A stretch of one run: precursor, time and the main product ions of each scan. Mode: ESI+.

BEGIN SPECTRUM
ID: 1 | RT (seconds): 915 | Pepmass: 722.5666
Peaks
107.086   474
148.992   824
169.030   514
339.261   446
416.325   525
528.541   999
542.493   875
597.478   638
603.445   830
END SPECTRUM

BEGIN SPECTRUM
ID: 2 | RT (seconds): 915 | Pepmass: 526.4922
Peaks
149.134   32
224.235   176
236.236   999
237.241   192
238.243   72
254.250   179
507.408   34
END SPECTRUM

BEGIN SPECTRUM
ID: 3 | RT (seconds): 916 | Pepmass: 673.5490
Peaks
107.084   87
109.101   165
119.086   91
123.114   62
135.116   90
141.125   149
147.115   124
149.132   77
151.144   60
161.127   68
163.149   64
189.163   60
193.122   67
193.159   71
195.139   60
207.136   53
217.195   55
221.152   70
229.159   59
243.210   62
245.226   184
247.170   132
253.251   199
254.254   95
261.189   132
263.238   182
275.196   84
281.244   204
282.251   69
299.257   732
300.263   135
311.276   143
321.261   84
339.265   158
357.278   999
358.282   160
END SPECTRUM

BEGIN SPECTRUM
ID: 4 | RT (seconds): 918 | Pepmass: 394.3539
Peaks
133.089   344
134.093   999
322.247   838
323.259   793
379.308   272
END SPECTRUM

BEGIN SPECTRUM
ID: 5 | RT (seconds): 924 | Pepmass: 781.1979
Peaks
167.054   446
175.126   168
184.076   188
223.061   430
224.066   211
225.044   287
225.061   259
239.094   176
285.011   311
286.008   155
297.077   364
299.067   528
300.062   567
301.061   385
302.062   177
323.100   159
355.068   999
356.072   807
357.066   804
358.080   232
359.028   575
360.028   243
361.021   492
362.026   182
371.102   519
373.068   200
373.097   462
417.026   150
429.084   219
430.097   234
431.087   375
432.079   161
432.114   181
447.112   156
611.469   145
779.596   163
END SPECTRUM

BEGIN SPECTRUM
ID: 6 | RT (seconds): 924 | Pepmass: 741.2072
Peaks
147.063   51
149.046   107
167.055   391
168.052   85
169.055   51
221.087   76
225.042   302
226.040   41
239.094   293
240.099   76
241.094   52
281.048   138
282.048   46
285.008   112
299.063   999
300.061   277
301.059   174
341.017   152
342.016   31
343.015   51
344.976   200
345.981   58
346.977   47
355.070   136
356.073   68
357.064   34
359.027   630
360.028   174
361.034   91
415.040   186
416.037   38
417.038   52
429.093   72
430.091   56
END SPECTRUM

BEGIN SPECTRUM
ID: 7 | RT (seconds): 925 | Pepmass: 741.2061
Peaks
147.065   35
149.045   107
167.055   396
168.055   47
221.084   62
225.044   251
226.043   40
227.036   39
239.095   341
240.095   65
241.091   54
281.049   110
282.055   57
283.041   33
285.010   121
299.062   999
300.062   262
301.057   92
341.016   102
342.015   33
344.976   162
345.972   33
346.973   35
355.070   164
356.069   63
357.063   33
359.028   469
360.030   166
361.023   77
415.037   227
416.040   85
417.026   39
429.090   71
430.090   41
END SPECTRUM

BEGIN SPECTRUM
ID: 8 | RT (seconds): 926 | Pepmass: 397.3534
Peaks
83.049   51
97.064   642
98.069   51
105.070   77
107.080   95
109.063   999
109.102   142
110.067   112
121.062   59
121.102   114
123.079   122
123.113   85
131.085   71
135.111   86
145.102   112
147.114   100
149.130   122
159.115   63
161.131   172
163.149   90
173.133   73
177.130   51
185.129   64
187.150   88
189.126   55
199.149   56
201.161   75
213.159   71
215.186   48
227.145   55
229.162   66
255.218   65
313.262   101
379.305   79
379.338   91
397.352   135
END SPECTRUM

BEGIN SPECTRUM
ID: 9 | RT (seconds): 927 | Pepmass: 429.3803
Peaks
107.084   59
109.100   43
121.102   50
133.102   45
135.080   89
139.078   40
145.103   30
149.096   187
152.081   32
157.094   33
161.093   38
163.112   232
165.091   999
166.095   69
172.081   34
175.109   60
177.089   244
177.126   108
178.096   42
187.106   50
191.102   195
192.113   37
193.127   42
201.126   53
202.135   41
203.105   34
205.122   219
219.137   77
233.156   98
289.215   62
427.298   60
END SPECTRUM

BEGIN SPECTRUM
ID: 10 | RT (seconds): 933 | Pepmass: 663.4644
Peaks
307.117   36
383.138   104
421.262   45
439.199   346
440.206   61
495.267   999
496.267   226
497.275   56
551.330   485
552.326   136
607.394   219
608.392   91
END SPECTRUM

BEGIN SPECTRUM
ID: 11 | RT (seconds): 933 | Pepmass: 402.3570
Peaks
117.958   78
118.971   65
133.970   109
136.052   178
137.058   999
138.067   247
149.099   82
150.067   139
150.955   56
167.997   55
177.091   792
178.093   72
192.113   90
207.957   53
END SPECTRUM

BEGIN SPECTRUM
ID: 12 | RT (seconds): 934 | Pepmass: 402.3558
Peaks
108.057   46
109.065   45
121.064   67
136.050   328
137.058   999
138.066   541
139.070   33
149.061   96
149.094   83
150.065   231
159.084   52
161.094   34
163.075   75
177.090   961
178.073   32
178.096   125
179.098   47
191.108   172
192.108   69
206.128   52
END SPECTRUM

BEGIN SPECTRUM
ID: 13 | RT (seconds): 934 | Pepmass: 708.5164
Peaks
95.080   54
134.980   227
152.991   76
203.142   52
237.105   53
243.205   43
289.100   44
339.271   82
340.320   58
383.136   58
414.302   54
439.203   160
454.291   50
495.265   999
496.267   244
497.268   54
551.330   916
552.284   80
552.336   123
553.339   49
575.507   164
576.504   89
595.466   62
597.486   163
598.478   133
599.504   48
607.142   49
607.391   665
608.390   305
609.389   175
663.453   285
664.451   73
END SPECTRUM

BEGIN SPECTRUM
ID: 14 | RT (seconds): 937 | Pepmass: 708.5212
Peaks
134.981   91
439.204   192
440.204   54
495.266   999
496.268   355
497.273   79
551.328   763
552.333   323
553.336   59
575.496   62
595.476   33
597.488   40
607.390   759
608.395   224
609.394   112
663.455   301
664.454   149
665.465   69
END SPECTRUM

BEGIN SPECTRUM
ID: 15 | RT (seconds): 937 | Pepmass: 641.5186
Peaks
97.099   31
106.049   130
109.102   32
116.035   48
121.101   56
135.117   53
145.061   346
146.062   54
163.069   77
219.211   59
237.221   999
238.225   152
266.247   549
267.252   39
284.255   57
294.242   417
295.245   52
312.254   175
313.265   33
381.274   260
382.279   50
399.287   131
400.298   34
417.296   42
624.503   39
END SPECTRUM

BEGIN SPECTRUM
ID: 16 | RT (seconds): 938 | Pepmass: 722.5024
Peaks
383.141   42
439.202   211
440.208   59
495.265   999
496.270   324
497.274   56
551.328   885
552.332   312
553.332   55
607.391   655
608.394   272
609.393   64
663.453   332
664.457   143
685.435   266
END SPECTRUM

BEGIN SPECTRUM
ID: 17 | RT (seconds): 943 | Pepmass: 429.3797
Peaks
79.055   41
115.055   52
123.078   62
135.076   70
137.060   79
137.096   112
145.100   56
147.084   82
149.096   97
151.075   154
159.116   72
163.113   145
165.090   999
166.097   45
167.071   297
173.089   64
175.114   82
176.110   40
177.092   207
177.128   69
179.106   120
181.083   55
189.092   79
191.107   373
192.071   71
199.157   42
203.104   115
205.118   270
206.132   84
207.104   57
215.110   39
217.120   68
219.135   160
219.175   40
233.149   58
427.299   74
END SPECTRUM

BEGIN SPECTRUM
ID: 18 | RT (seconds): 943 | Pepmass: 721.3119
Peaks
148.997   73
157.112   38
208.892   33
219.138   33
383.142   53
439.201   134
495.194   66
495.262   933
496.269   343
497.275   33
551.326   999
552.257   37
552.334   441
553.385   736
554.383   133
576.488   37
582.392   32
607.389   628
608.399   253
663.451   341
664.451   144
665.449   55
END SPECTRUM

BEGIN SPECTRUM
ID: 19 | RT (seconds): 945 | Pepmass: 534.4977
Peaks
79.051   55
95.082   61
107.083   64
119.084   66
120.079   85
122.095   68
135.094   53
145.101   73
148.110   60
159.115   121
165.092   167
243.214   80
248.230   73
252.269   53
256.266   200
260.207   95
260.239   999
261.214   66
261.240   167
264.272   113
265.102   112
265.269   55
278.243   122
281.298   194
282.281   771
283.289   109
299.314   120
379.823   58
516.482   77
END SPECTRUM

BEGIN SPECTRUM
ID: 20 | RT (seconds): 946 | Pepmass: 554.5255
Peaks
109.101   51
121.099   67
184.889   58
252.266   162
264.270   999
265.272   479
282.277   144
END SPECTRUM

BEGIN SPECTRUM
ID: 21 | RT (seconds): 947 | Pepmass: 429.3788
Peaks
95.081   31
105.068   31
107.085   39
121.100   38
131.086   33
135.082   32
137.097   95
139.077   43
149.096   95
151.075   82
163.111   114
164.084   42
165.058   33
165.090   999
166.094   181
167.068   94
175.111   83
177.091   182
177.127   53
179.106   58
187.114   60
187.153   31
189.093   43
189.126   77
191.107   294
201.128   44
203.109   55
205.123   435
206.127   44
215.148   67
219.138   130
233.154   89
247.165   32
429.375   70
END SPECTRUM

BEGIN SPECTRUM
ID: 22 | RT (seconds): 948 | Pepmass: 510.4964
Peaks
83.070   60
95.085   46
96.079   49
133.025   42
198.225   45
228.229   62
236.238   178
250.253   264
251.252   44
252.270   111
256.270   142
264.270   999
265.267   202
282.281   130
283.260   104
END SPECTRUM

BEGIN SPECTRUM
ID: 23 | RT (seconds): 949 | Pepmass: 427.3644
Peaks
95.081   64
109.101   62
139.077   74
149.130   41
163.112   61
164.086   60
165.091   999
166.091   90
172.085   30
177.090   215
177.125   51
182.974   32
187.112   38
189.101   31
190.102   37
191.109   116
192.109   44
200.113   40
201.128   34
203.106   104
205.123   224
217.124   32
219.137   42
223.093   41
231.214   38
233.152   48
247.173   42
253.156   30
289.214   36
343.992   32
END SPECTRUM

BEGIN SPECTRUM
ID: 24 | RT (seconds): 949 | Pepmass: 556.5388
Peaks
95.083   145
108.088   49
109.102   79
149.131   49
198.184   63
226.247   49
240.261   72
251.243   51
252.267   765
253.275   78
264.262   52
268.264   155
270.280   999
271.278   214
288.291   170
294.287   95
312.289   117
314.315   53
485.274   50
502.493   53
520.507   165
521.513   159
538.522   656
539.523   224
540.529   151
END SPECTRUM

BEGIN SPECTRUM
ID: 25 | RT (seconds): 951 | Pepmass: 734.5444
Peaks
339.264   747
429.372   909
453.235   720
623.492   999
698.515   828
732.554   711
END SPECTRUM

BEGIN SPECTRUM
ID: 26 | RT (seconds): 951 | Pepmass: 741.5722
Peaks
148.997   828
379.276   934
567.325   999
739.560   674
END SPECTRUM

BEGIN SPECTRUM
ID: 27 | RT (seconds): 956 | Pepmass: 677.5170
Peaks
123.118   570
128.032   818
135.079   587
151.151   446
330.254   480
435.289   818
436.303   457
590.481   999
591.480   999
675.497   446
675.579   536
END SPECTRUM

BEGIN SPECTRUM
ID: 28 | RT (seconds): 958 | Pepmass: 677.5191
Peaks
128.032   223
167.142   76
309.262   74
348.251   208
349.237   67
373.289   74
417.270   95
435.184   59
435.281   999
436.293   167
544.477   68
572.462   245
590.476   985
591.493   291
656.475   74
659.497   248
660.521   170
663.459   57
675.428   69
END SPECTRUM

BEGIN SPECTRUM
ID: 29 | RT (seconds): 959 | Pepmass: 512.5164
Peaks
97.102   57
109.099   97
111.115   62
163.145   50
236.240   63
240.266   109
242.248   959
243.253   115
247.140   62
252.270   814
253.281   106
256.262   58
257.257   68
264.262   96
270.279   961
271.285   126
283.271   151
288.296   109
476.489   119
494.441   63
494.494   999
495.435   52
495.500   258
496.496   65
512.513   62
END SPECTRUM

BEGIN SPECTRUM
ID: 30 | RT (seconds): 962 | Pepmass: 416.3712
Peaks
119.085   64
150.067   202
151.039   32
151.075   999
152.080   183
163.075   32
176.087   34
191.105   250
205.122   43
END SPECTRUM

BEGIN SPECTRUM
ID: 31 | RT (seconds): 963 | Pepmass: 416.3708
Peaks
150.067   241
151.075   999
152.079   141
177.091   78
191.106   261
192.112   41
416.367   150
END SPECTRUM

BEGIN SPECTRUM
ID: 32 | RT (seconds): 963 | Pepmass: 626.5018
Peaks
456.990   34
477.991   47
478.988   47
541.010   169
542.013   73
559.028   37
622.029   76
623.035   999
624.037   448
END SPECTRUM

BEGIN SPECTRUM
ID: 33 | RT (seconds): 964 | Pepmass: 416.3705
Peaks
123.079   36
150.067   187
151.075   999
152.080   136
177.090   49
191.107   215
192.111   31
416.365   129
END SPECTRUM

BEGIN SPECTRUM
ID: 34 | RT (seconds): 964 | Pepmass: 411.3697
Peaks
91.054   76
97.064   520
98.068   90
105.065   86
109.063   999
109.100   110
119.085   186
121.100   78
123.077   159
135.116   84
145.097   75
149.133   61
151.071   108
159.115   133
161.133   111
173.132   104
177.092   82
177.124   152
187.147   129
189.164   104
199.148   122
203.141   58
211.144   58
215.138   56
217.169   63
225.160   138
229.165   72
231.169   71
243.173   56
269.242   83
281.220   60
295.242   63
299.236   96
313.258   105
393.355   64
411.365   208
END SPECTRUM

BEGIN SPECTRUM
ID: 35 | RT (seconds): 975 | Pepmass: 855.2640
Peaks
167.053   228
223.064   372
224.065   177
225.046   189
226.047   76
226.066   87
227.040   103
239.091   110
240.098   75
285.009   278
286.011   101
287.007   147
297.078   101
299.062   404
300.059   350
301.057   272
302.060   134
355.069   910
356.070   817
357.066   999
358.071   320
359.029   481
360.029   248
361.027   481
362.026   96
371.105   278
372.103   185
373.097   265
374.093   131
375.067   80
417.033   76
429.089   202
430.086   152
431.091   196
445.118   100
447.112   116
END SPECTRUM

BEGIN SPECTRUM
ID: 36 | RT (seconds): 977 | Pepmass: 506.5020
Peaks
242.247   51
252.267   156
264.270   999
265.247   47
265.272   207
266.251   47
282.283   180
283.280   73
337.107   46
END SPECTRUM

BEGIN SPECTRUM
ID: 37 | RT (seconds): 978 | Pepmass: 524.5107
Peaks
252.267   112
253.270   35
264.268   999
265.272   197
282.278   149
END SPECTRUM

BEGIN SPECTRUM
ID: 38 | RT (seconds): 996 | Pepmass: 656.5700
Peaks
280.289   89
282.281   999
283.279   360
284.280   71
327.269   73
355.271   125
375.322   71
377.260   145
403.278   144
622.515   78
626.546   127
639.542   139
654.566   162
END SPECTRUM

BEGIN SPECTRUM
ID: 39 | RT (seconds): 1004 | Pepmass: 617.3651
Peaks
219.175   999
220.175   248
225.996   162
259.167   293
267.943   148
287.930   181
289.945   144
316.298   183
334.119   170
351.122   164
351.946   153
353.956   172
393.952   168
455.984   295
475.994   149
477.987   230
539.949   198
540.007   528
548.506   161
549.504   185
615.526   276
615.577   689
END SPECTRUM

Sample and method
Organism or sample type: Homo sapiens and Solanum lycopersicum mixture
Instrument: maXis
Serum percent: 25
Material: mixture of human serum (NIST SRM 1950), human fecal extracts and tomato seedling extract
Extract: 70/30 methanol/water, SPE Oasis HLB
Dataset: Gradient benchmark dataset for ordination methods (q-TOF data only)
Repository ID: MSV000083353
